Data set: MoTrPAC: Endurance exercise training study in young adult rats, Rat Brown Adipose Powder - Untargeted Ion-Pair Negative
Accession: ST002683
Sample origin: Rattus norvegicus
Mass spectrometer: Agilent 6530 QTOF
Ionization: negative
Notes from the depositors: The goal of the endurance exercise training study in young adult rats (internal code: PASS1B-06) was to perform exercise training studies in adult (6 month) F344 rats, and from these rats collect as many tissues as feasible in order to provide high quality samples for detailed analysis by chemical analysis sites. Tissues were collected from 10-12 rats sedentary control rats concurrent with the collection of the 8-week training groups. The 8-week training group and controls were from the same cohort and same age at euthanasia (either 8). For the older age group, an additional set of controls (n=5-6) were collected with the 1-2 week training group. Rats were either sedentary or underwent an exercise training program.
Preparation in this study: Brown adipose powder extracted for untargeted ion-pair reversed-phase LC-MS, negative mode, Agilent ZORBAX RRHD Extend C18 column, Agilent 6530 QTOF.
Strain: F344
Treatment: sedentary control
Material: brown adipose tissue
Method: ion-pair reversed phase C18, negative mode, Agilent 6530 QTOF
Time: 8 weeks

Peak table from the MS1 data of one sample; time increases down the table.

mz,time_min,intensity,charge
974.259,14.58,2.6e3,1
223.163,14.58,2.6e3,-
998.254,14.58,2.2e3,-
529.316,14.60,9.3e3,1
683.237,14.60,7.8e3,1
592.310,14.60,3.6e3,-
1160.913,14.60,3.2e3,-
991.989,14.60,2.8e3,1
990.963,14.62,7.0e3,-
809.578,14.62,6.2e3,-
518.256,14.62,3.8e3,-
653.059,14.62,2.0e3,-
505.331,14.63,9.7e3,1
905.987,14.63,8.4e3,1
985.208,14.63,7.7e3,1
227.196,14.63,6.8e3,-
323.161,14.63,5.3e3,1
280.154,14.63,4.9e3,-
754.501,14.63,4.9e3,-
1155.155,14.63,4.1e3,-
527.313,14.63,3.8e3,-
568.088,14.63,3.0e3,-
565.319,14.63,2.5e3,-
1060.008,14.63,2.3e3,-
602.319,14.63,2.2e3,-
607.362,14.63,2.0e3,-
398.137,14.65,6.2e3,-
1064.436,14.65,3.5e3,-
293.172,14.65,3.3e3,-
570.311,14.65,2.9e3,1
822.016,14.65,2.8e3,-
631.295,14.65,2.6e3,-
141.013,14.65,2.6e3,-
1071.189,14.65,2.6e3,1
817.263,14.65,2.4e3,-
1149.412,14.65,2.4e3,-
483.113,14.67,3.4e3,-
143.988,14.67,2.4e3,-
1016.019,14.67,2.1e3,-
432.299,14.67,2.0e3,-
808.571,14.68,9.4e3,-
676.143,14.68,7.1e3,-
840.342,14.68,6.1e3,-
567.092,14.68,5.3e3,-
925.319,14.68,5.0e3,-
761.118,14.68,4.6e3,-
374.155,14.68,3.6e3,-
822.587,14.68,2.4e3,-
1180.242,14.68,2.4e3,-
314.163,14.70,1.0e4,-
824.535,14.70,7.7e3,-
734.394,14.70,6.9e3,1
1000.283,14.70,5.7e3,1
498.253,14.70,5.3e3,-
494.285,14.70,4.7e3,-
603.293,14.70,4.1e3,-
979.462,14.70,3.9e3,-
752.477,14.70,3.4e3,1
572.304,14.70,2.6e3,-
496.300,14.72,5.9e3,-
810.576,14.72,3.5e3,-
1020.310,14.72,2.4e3,-
475.162,14.72,2.2e3,-
600.314,14.72,2.2e3,-
552.316,14.72,2.1e3,-
397.217,14.73,8.8e3,-
526.304,14.73,8.3e3,-
643.276,14.73,7.8e3,-
555.333,14.73,6.7e3,-
475.335,14.73,3.0e3,-
637.343,14.73,2.7e3,-
1102.012,14.73,2.2e3,-
579.306,14.75,7.7e3,-
1066.026,14.75,2.1e3,-
953.427,14.77,5.9e3,1
656.819,14.77,4.8e3,-
931.445,14.77,4.8e3,1
568.345,14.77,4.0e3,-
1038.403,14.77,3.3e3,1
477.310,14.77,3.1e3,-
1123.378,14.77,2.6e3,1
496.313,14.80,6.3e3,1
653.246,14.80,6.1e3,-
656.832,14.80,5.8e3,-
741.810,14.80,4.5e3,-
561.357,14.80,3.2e3,-
132.924,14.80,3.2e3,-
316.921,14.80,3.2e3,-
826.788,14.80,3.1e3,-
911.765,14.80,3.0e3,-
231.943,14.80,2.9e3,-
996.742,14.80,2.5e3,-
822.611,14.80,2.3e3,-
490.313,14.80,2.0e3,-
130.944,14.82,8.2e3,-
522.304,14.82,7.8e3,-
557.428,14.82,7.3e3,-
571.855,14.82,6.3e3,-
829.295,14.82,3.9e3,1
629.246,14.82,2.7e3,-
493.338,14.82,2.0e3,-
920.028,14.83,4.7e3,-
1089.992,14.83,3.0e3,-
1005.007,14.83,2.9e3,1
531.274,14.85,1.0e4,1
651.375,14.85,9.1e3,1
295.228,14.85,8.1e3,-
750.073,14.85,7.9e3,1
535.240,14.85,7.7e3,-
410.237,14.85,7.0e3,-
835.050,14.85,6.0e3,1
758.335,14.85,5.3e3,1
776.453,14.85,4.5e3,1
471.214,14.85,2.9e3,-
798.437,14.85,2.6e3,-
620.219,14.85,2.6e3,-
388.181,14.85,2.2e3,-
844.317,14.85,2.1e3,-
673.357,14.87,7.9e3,-
826.472,14.87,7.5e3,1
407.188,14.87,7.1e3,1
605.247,14.87,5.4e3,-
225.186,14.87,5.3e3,-
586.261,14.87,5.0e3,-
818.500,14.87,4.8e3,1
848.453,14.87,4.3e3,-
378.158,14.87,4.0e3,-
640.283,14.87,3.8e3,-
659.344,14.87,3.1e3,-
637.360,14.87,3.1e3,-
669.296,14.87,2.5e3,-
933.431,14.87,2.2e3,-
557.384,14.88,8.3e3,-
976.306,14.88,6.1e3,1
645.309,14.88,6.0e3,-
592.254,14.88,5.8e3,-
802.469,14.88,5.1e3,1
1013.269,14.88,2.9e3,-
833.468,14.88,2.7e3,-
1098.245,14.88,2.6e3,-
335.190,14.88,2.4e3,-
830.515,14.88,2.2e3,-
946.355,14.88,2.1e3,-
677.231,14.88,2.0e3,-
751.276,14.90,9.8e3,1
929.495,14.90,7.1e3,1
297.244,14.90,5.8e3,-
921.232,14.90,4.8e3,-
1014.471,14.90,3.8e3,1
503.334,14.90,3.8e3,-
1006.209,14.90,3.3e3,-
824.453,14.90,2.6e3,-
1099.448,14.90,2.5e3,-
837.257,14.90,2.5e3,-
829.526,14.90,2.3e3,-
594.340,14.92,5.2e3,1
843.314,14.92,5.1e3,-
588.312,14.92,4.7e3,-
928.290,14.92,3.7e3,-
666.098,14.92,2.4e3,-
714.289,14.93,9.9e3,1
850.470,14.93,6.5e3,-
303.233,14.93,5.9e3,-
573.321,14.93,5.9e3,-
835.513,14.93,5.2e3,1
892.518,14.93,5.0e3,-
694.234,14.93,4.8e3,-
674.361,14.93,4.8e3,-
367.216,14.93,4.7e3,-
435.211,14.93,4.2e3,1
872.454,14.93,3.7e3,-
779.210,14.93,3.0e3,-
944.944,14.93,2.9e3,-
852.584,14.93,2.6e3,-
509.324,14.93,2.5e3,-
639.409,14.93,2.1e3,-
799.276,14.93,2.0e3,-
826.471,14.96,8.1e3,1
811.514,14.96,6.6e3,-
485.325,14.96,5.0e3,-
1026.322,14.96,4.4e3,1
1002.321,14.96,4.2e3,1
706.284,14.96,3.8e3,1
740.256,14.96,3.8e3,-
161.094,14.96,3.1e3,-
825.234,14.96,2.7e3,-
205.083,14.96,2.7e3,-
1018.408,14.96,2.4e3,-
526.294,14.98,9.9e3,-
775.276,14.98,9.2e3,1
860.254,14.98,9.0e3,1
755.212,14.98,7.3e3,-
687.325,14.98,6.7e3,1
945.231,14.98,6.1e3,-
482.349,14.98,5.6e3,-
1128.589,14.98,5.3e3,1
953.495,14.98,5.1e3,-
840.190,14.98,4.6e3,-
411.243,14.98,4.0e3,-
1091.642,14.98,4.0e3,-
986.608,14.98,3.9e3,-
483.273,14.98,3.7e3,-
1001.563,14.98,3.7e3,-
1030.208,14.98,3.5e3,-
925.165,14.98,3.1e3,-
1115.189,14.98,2.8e3,-
854.503,14.98,2.8e3,-
1038.474,14.98,2.8e3,-
1010.143,14.98,2.5e3,-
446.288,14.98,2.5e3,-
1148.653,15.00,7.3e3,1
741.247,15.00,6.1e3,1
684.351,15.00,5.0e3,-
1114.624,15.00,4.4e3,1
528.305,15.00,3.6e3,-
826.225,15.00,3.2e3,-
455.270,15.00,2.4e3,-
1074.320,15.00,2.2e3,1
655.422,15.01,1.0e4,1
1090.623,15.01,8.5e3,-
543.307,15.01,7.7e3,-
546.286,15.01,4.0e3,-
1104.589,15.01,3.9e3,1
620.357,15.01,3.5e3,-
816.188,15.01,3.5e3,1
970.355,15.01,2.9e3,1
977.563,15.01,2.4e3,1
646.233,15.03,8.6e3,1
844.516,15.03,8.2e3,-
1080.589,15.03,7.9e3,1
540.332,15.03,5.1e3,1
731.211,15.03,4.9e3,1
1165.566,15.03,4.2e3,1
953.563,15.03,2.5e3,1
463.307,15.03,2.2e3,-
1097.678,15.05,5.9e3,1
504.310,15.05,5.8e3,-
271.228,15.05,5.3e3,-
830.501,15.05,4.6e3,1
816.484,15.05,3.2e3,-
564.332,15.05,2.8e3,-
554.301,15.05,2.6e3,-
929.495,15.05,2.3e3,-
1006.208,15.06,7.7e3,1
349.206,15.06,5.8e3,-
1091.185,15.06,4.9e3,1
943.510,15.06,4.3e3,1
447.216,15.06,3.8e3,-
1176.163,15.06,3.4e3,-
471.265,15.06,2.5e3,-
519.365,15.06,2.1e3,-
251.202,15.08,9.8e3,1
433.236,15.08,5.9e3,-
544.282,15.08,4.6e3,-
502.293,15.08,4.4e3,-
1116.636,15.08,2.9e3,-
1072.300,15.08,2.4e3,-
526.458,15.08,2.1e3,-
975.498,15.10,8.8e3,1
767.260,15.10,7.3e3,1
1050.318,15.10,6.8e3,1
852.237,15.10,5.8e3,1
568.254,15.10,4.6e3,-
447.250,15.10,4.5e3,-
937.213,15.10,3.4e3,-
496.231,15.10,3.4e3,-
961.483,15.10,3.3e3,-
681.300,15.10,3.1e3,-
947.468,15.10,3.1e3,-
671.267,15.10,2.7e3,-
472.304,15.10,2.6e3,1
62.987,15.10,2.3e3,-
887.499,15.10,2.3e3,-
922.356,15.10,2.1e3,-
647.320,15.11,1.0e4,-
628.361,15.11,5.3e3,1
567.290,15.11,4.0e3,-
611.271,15.11,3.9e3,-
464.276,15.11,3.5e3,-
564.343,15.11,3.2e3,1
679.307,15.11,3.2e3,-
716.314,15.11,2.6e3,-
732.296,15.11,2.6e3,-
834.532,15.13,5.4e3,1
1076.652,15.13,5.2e3,1
680.362,15.13,3.6e3,1
537.256,15.13,3.4e3,-
1161.629,15.13,2.6e3,1
622.234,15.13,2.2e3,-
1052.651,15.15,8.8e3,1
982.208,15.15,7.5e3,1
1067.184,15.15,6.6e3,1
573.422,15.15,6.6e3,-
639.325,15.15,6.0e3,-
636.351,15.15,5.1e3,-
1137.629,15.15,4.3e3,1
569.322,15.15,4.3e3,-
820.517,15.15,2.8e3,-
570.319,15.15,2.8e3,-
919.511,15.15,2.5e3,-
470.262,15.16,6.0e3,-
1152.162,15.16,4.8e3,1
574.332,15.16,2.9e3,-
629.244,15.16,2.6e3,-
486.877,15.18,6.3e3,-
656.832,15.18,5.9e3,-
679.110,15.18,5.3e3,-
297.244,15.18,5.1e3,-
741.809,15.18,5.0e3,-
607.261,15.18,4.3e3,-
911.764,15.18,4.1e3,-
473.231,15.18,3.9e3,-
316.921,15.18,3.5e3,-
679.248,15.18,3.2e3,-
764.087,15.18,3.0e3,-
996.741,15.18,3.0e3,-
849.064,15.18,2.9e3,1
592.325,15.18,2.4e3,-
656.365,15.18,2.1e3,-
571.854,15.20,7.3e3,-
594.268,15.20,6.8e3,-
509.155,15.20,6.0e3,1
401.899,15.20,6.0e3,-
594.133,15.20,6.0e3,1
826.786,15.20,4.9e3,-
593.304,15.20,4.5e3,-
367.232,15.20,3.6e3,-
934.042,15.20,2.3e3,-
573.308,15.20,2.3e3,-
502.294,15.21,9.4e3,1
730.312,15.21,5.0e3,1
438.269,15.21,3.0e3,-
568.325,15.21,2.3e3,-
425.258,15.23,9.9e3,1
604.363,15.23,9.7e3,1
801.234,15.23,7.4e3,1
549.320,15.23,7.2e3,1
648.250,15.23,7.0e3,-
458.349,15.23,6.9e3,1
461.323,15.23,5.6e3,-
886.211,15.23,5.3e3,1
971.189,15.23,5.1e3,1
543.326,15.23,4.3e3,-
383.223,15.23,3.8e3,-
719.276,15.23,3.7e3,-
692.315,15.23,3.5e3,-
161.093,15.23,3.4e3,-
386.196,15.23,3.4e3,-
1056.167,15.23,3.3e3,-
903.181,15.23,3.0e3,-
461.363,15.23,3.0e3,-
1141.144,15.23,3.0e3,-
398.328,15.23,2.7e3,-
804.252,15.23,2.5e3,-
862.267,15.23,2.4e3,-
753.292,15.25,9.3e3,1
838.269,15.25,7.2e3,-
687.384,15.25,6.0e3,1
733.227,15.25,5.1e3,-
923.247,15.25,5.1e3,-
460.285,15.25,4.6e3,1
1045.665,15.25,4.1e3,-
818.204,15.25,4.0e3,-
205.084,15.25,3.8e3,-
713.354,15.25,2.9e3,-
623.324,15.25,2.5e3,-
662.370,15.25,2.5e3,1
665.341,15.25,2.3e3,-
585.304,15.26,9.6e3,-
924.371,15.26,7.0e3,1
1019.652,15.26,6.5e3,1
469.284,15.26,5.2e3,-
707.211,15.26,4.8e3,-
1163.645,15.26,4.4e3,-
974.630,15.26,3.6e3,-
482.336,15.26,2.4e3,-
1041.634,15.26,2.4e3,-
526.460,15.26,2.3e3,-
1078.669,15.28,8.2e3,1
622.235,15.28,7.5e3,-
513.310,15.28,4.3e3,-
1117.566,15.28,4.1e3,1
905.565,15.28,3.2e3,1
792.188,15.28,2.5e3,-
796.549,15.28,2.4e3,-
1022.667,15.28,2.2e3,-
1032.588,15.30,1.0e4,1
534.283,15.30,6.9e3,-
359.220,15.30,6.0e3,-
362.195,15.30,5.9e3,-
721.328,15.30,4.1e3,1
515.276,15.30,2.8e3,-
792.486,15.30,2.2e3,1
645.385,15.30,2.1e3,-
1134.657,15.31,9.0e3,1
540.332,15.31,8.8e3,1
528.474,15.31,3.9e3,1
1131.681,15.31,3.7e3,1
724.300,15.31,3.7e3,1
820.517,15.31,3.6e3,1
